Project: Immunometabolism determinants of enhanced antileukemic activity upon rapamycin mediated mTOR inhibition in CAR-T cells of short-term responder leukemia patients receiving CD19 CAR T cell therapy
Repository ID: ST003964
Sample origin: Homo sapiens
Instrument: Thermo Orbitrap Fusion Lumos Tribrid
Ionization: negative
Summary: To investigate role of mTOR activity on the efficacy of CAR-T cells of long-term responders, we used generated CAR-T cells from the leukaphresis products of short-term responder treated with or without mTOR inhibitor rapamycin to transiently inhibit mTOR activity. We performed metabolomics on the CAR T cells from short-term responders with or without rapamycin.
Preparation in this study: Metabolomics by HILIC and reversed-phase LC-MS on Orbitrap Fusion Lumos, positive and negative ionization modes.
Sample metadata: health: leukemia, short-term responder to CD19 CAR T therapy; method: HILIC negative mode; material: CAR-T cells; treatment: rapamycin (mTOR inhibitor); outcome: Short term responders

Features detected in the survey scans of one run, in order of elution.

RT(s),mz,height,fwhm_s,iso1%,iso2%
160,225.796,1.1e5,37,-,-
160,138.056,4.4e4,13,-,-
160,208.054,4.3e4,18,-,-
160,102.028,1.9e5,14,-,-
160,221.801,1.7e5,34,-,-
160,136.863,1.6e5,36,-,-
160,135.060,1.0e5,15,-,-
160,105.955,1.0e5,42,-,-
160,349.106,8.2e4,12,-,-
160,333.156,4.2e4,10,-,-
161,214.833,8.6e4,31,-,-
161,126.056,4.6e4,65,-,-
161,185.004,4.4e4,18,-,-
161,243.180,4.1e4,19,-,-
162,147.030,3.5e5,25,-,-
162,103.957,1.8e5,51,-,-
162,144.045,1.3e5,44,-,-
162,183.006,1.1e5,22,-,-
162,764.524,1.0e5,24,-,-
162,241.072,5.7e4,18,-,-
162,356.104,4.7e4,10,-,-
163,207.051,4.8e5,24,-,-
163,149.945,2.2e5,46,-,-
163,149.061,1.9e5,10,-,-
163,313.129,1.5e5,12,-,-
163,298.015,4.8e4,14,-,-
163,239.970,4.4e4,49,-,-
163,222.049,4.2e4,11,-,-
164,112.989,1.2e5,7,-,-
164,111.031,4.2e4,30,-,-
165,287.970,7.5e4,14,-,-
166,130.059,1.4e5,22,-,-
166,127.897,9.2e4,38,-,-
166,212.835,7.3e4,33,-,-
166,211.059,5.5e4,27,-,-
166,144.992,4.0e4,5,-,-
166,96.009,4.7e4,79,-,-
166,381.374,4.2e4,74,-,-
167,130.931,1.6e5,39,-,-
167,163.941,7.0e4,52,-,-
167,738.509,6.6e4,26,-,-
167,266.161,4.7e4,14,-,-
167,763.595,4.1e4,6,-,-
168,287.979,3.3e5,57,-,-
168,146.046,7.8e4,52,-,-
168,241.083,5.2e4,7,-,-
168,159.887,4.8e4,33,-,-
168,295.085,4.5e4,83,-,-
168,299.114,4.4e4,9,-,-
169,751.549,4.6e4,13,-,-
169,255.124,4.5e4,74,-,-
169,302.010,4.1e4,26,-,-
171,160.937,2.4e5,64,-,-
171,242.995,1.0e5,95,-,-
171,156.991,9.5e4,204,-,-
171,182.955,1.6e5,55,-,-
171,136.967,8.1e4,51,-,-
172,172.958,2.9e5,120,-,-
172,121.972,5.6e4,17,-,-
172,116.934,1.8e5,6,-,-
172,94.995,5.5e4,172,-,-
172,325.166,5.4e4,101,-,-
172,166.023,4.3e4,18,-,-
173,114.921,7.0e4,17,-,-
173,132.929,7.0e4,46,-,-
173,115.015,6.5e4,9,-,-
173,254.961,5.3e4,72,-,-
173,337.311,4.4e4,33,-,-
175,101.024,4.5e5,120,-,-
175,241.996,2.3e5,98,25,-
175,135.895,9.2e4,11,-,-
175,116.925,8.3e4,12,-,-
175,723.518,6.0e4,13,-,-
175,88.015,4.8e4,19,-,-
175,202.958,4.6e4,65,-,-
175,215.014,3.4e5,65,-,-
175,236.096,8.1e4,154,-,-
175,210.884,4.3e4,40,-,-
176,165.019,3.3e5,56,-,-
176,310.202,8.5e4,88,-,-
176,287.970,7.4e4,8,-,-
176,722.515,9.9e4,12,-,-
176,775.551,7.8e4,12,-,-
176,214.020,5.5e4,60,-,-
176,142.944,4.7e4,13,-,-
176,124.122,4.7e4,55,-,-
176,232.979,4.3e4,10,-,-
177,117.019,2.4e5,91,-,-
177,114.920,5.3e4,5,-,-
177,240.036,6.9e4,23,-,-
178,102.010,4.2e5,8,-,-
178,116.931,1.1e5,7,-,-
178,158.946,7.6e4,19,-,-
178,749.530,5.7e4,17,-,-
178,92.977,4.1e4,4,-,-
178,215.129,7.9e4,67,-,-
178,174.056,4.5e4,37,-,-
179,114.920,7.1e4,5,-,-
179,154.947,6.8e4,77,-,-
180,285.979,9.1e4,52,-,-
180,220.046,5.5e4,36,-,-
180,109.041,4.1e4,24,-,-
180,126.905,4.0e4,16,-,-
180,747.520,2.6e5,11,54,-
180,258.864,4.2e4,28,-,-
180,333.156,4.2e4,11,-,-
181,116.010,1.2e5,73,-,-
181,313.129,4.8e4,10,-,-
181,237.062,2.6e5,67,-,-
181,112.989,1.4e5,12,-,-
181,121.078,8.8e4,18,-,-
182,160.937,2.2e5,42,-,-
182,288.010,7.1e4,7,-,-
182,88.012,5.3e4,67,-,-
182,90.028,4.3e4,110,-,-
182,178.044,4.5e4,49,-,-
184,120.071,7.3e4,16,-,-
184,461.312,6.0e4,47,-,-
184,105.960,4.7e4,25,-,-
184,239.053,4.2e4,29,-,-
184,475.966,4.0e4,7,-,-
185,172.040,4.2e4,36,-,-
185,212.033,1.3e5,34,-,-
185,122.084,4.2e4,26,-,-
186,149.046,4.0e5,59,-,-
186,116.924,6.4e4,3,-,-
187,116.035,3.6e5,33,-,-
187,114.921,5.8e4,11,-,-
188,176.817,2.9e5,28,-,-
188,180.813,2.1e5,28,-,-
188,112.982,1.0e5,3,-,-
188,267.748,9.7e4,27,-,-
188,116.925,9.7e4,8,-,-
188,164.037,6.1e4,8,-,-
188,119.947,4.0e4,12,-,-
188,288.010,9.3e4,4,-,-
188,269.746,7.3e4,25,-,-
188,164.050,6.1e4,28,-,-
188,313.696,5.3e4,16,-,-
189,71.014,1.9e5,65,-,-
189,155.046,4.2e4,7,-,-
189,178.815,4.2e5,29,-,-
189,182.811,4.3e4,24,-,-
189,225.008,4.1e4,12,-,-
190,351.220,4.4e4,11,-,-
190,260.997,4.3e4,26,-,-
191,176.056,1.9e5,32,-,-
191,257.734,5.6e4,21,-,-
191,222.049,4.5e4,30,-,-
191,258.782,4.4e4,23,-,-
191,93.009,2.2e5,5,-,-
191,132.038,6.2e4,59,-,-
191,192.023,4.5e4,48,-,-
192,255.983,1.4e5,17,-,-
192,112.991,9.3e4,7,-,-
192,162.920,4.7e4,17,-,-
192,186.114,1.0e5,21,-,-
192,259.731,5.3e4,22,-,-
192,136.878,4.3e4,17,-,-
193,220.767,2.4e5,17,-,-
193,116.933,1.4e5,5,-,-
193,226.761,1.1e5,18,-,-
193,165.894,7.9e4,17,-,-
193,303.681,6.0e4,15,-,-
194,256.967,3.1e5,19,-,-
194,307.899,1.8e5,18,-,-
194,257.981,1.3e5,18,-,-
194,311.698,5.3e4,16,-,-
194,301.683,5.2e4,16,-,-
194,160.843,5.1e4,11,-,-
194,295.085,4.3e4,114,-,-
194,214.030,4.1e4,33,-,-
194,178.844,4.6e5,17,-,-
194,309.897,1.9e5,17,-,-
194,218.896,4.4e4,11,-,-
195,224.763,4.2e5,17,-,-
195,258.965,3.2e5,20,-,-
195,116.934,1.4e5,4,-,-
195,375.100,8.0e4,17,-,-
195,179.844,6.6e4,15,-,-
195,267.949,5.5e4,19,-,-
195,180.827,4.4e4,8,-,-
195,373.102,8.5e4,19,-,-
195,271.978,8.4e4,17,-,-
195,204.858,7.5e4,25,-,-
195,163.897,6.4e4,20,-,-
195,176.905,4.3e4,10,-,-
195,341.107,4.0e4,26,-,-
196,182.825,6.6e4,13,-,-
196,160.922,4.7e4,17,-,-
196,167.852,3.9e5,22,-,-
196,202.860,2.1e5,23,-,-
196,181.842,5.3e4,15,-,-
196,112.992,4.6e4,7,-,-
197,171.848,1.7e5,22,-,-
197,273.976,9.1e4,16,-,-
197,114.921,4.8e4,6,-,-
198,355.045,9.4e4,18,-,-
198,375.031,6.0e4,19,-,-
198,255.088,4.1e4,8,-,-
